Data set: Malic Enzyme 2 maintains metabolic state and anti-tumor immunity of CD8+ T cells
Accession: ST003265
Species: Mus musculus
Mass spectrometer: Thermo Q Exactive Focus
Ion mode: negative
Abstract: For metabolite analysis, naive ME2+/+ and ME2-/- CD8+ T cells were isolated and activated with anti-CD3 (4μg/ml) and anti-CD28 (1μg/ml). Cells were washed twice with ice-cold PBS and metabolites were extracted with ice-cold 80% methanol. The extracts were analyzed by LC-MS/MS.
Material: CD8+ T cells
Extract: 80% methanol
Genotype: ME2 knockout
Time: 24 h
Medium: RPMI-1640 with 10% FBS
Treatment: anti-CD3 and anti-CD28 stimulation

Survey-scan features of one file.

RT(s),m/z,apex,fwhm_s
690,206.011,1.4e6,16
690,308.099,3.0e5,6
690,275.032,2.0e5,13
691,227.202,1.4e6,336
691,281.997,1.2e6,22
691,202.027,4.1e5,18
691,106.041,3.6e5,9
691,321.990,1.7e5,27
691,210.039,1.6e5,12
692,127.001,2.1e6,5
692,171.139,9.2e5,51
692,191.104,6.4e5,17
692,71.014,3.9e5,6
692,222.135,1.8e5,11
692,346.991,1.6e5,16
694,181.072,1.5e6,13
694,94.981,1.1e6,27
696,128.035,2.2e6,5
696,181.014,2.4e5,5
696,120.067,1.4e5,10
697,192.052,4.4e5,5
697,353.008,1.7e5,12
698,164.000,2.9e5,8
698,239.986,2.0e5,23
698,288.014,1.9e5,27
698,110.025,1.4e5,8
699,206.011,1.5e6,16
699,418.001,4.4e5,8
699,249.022,3.6e5,7
699,369.122,3.5e5,17
699,310.997,2.7e5,10
699,457.994,2.0e5,8
699,286.978,1.4e5,18
700,106.041,1.6e6,4
700,304.071,4.0e5,13
700,376.969,3.6e5,14
700,269.965,3.3e5,14
700,125.007,3.0e5,24
700,311.975,2.2e5,28
700,564.998,2.1e5,6
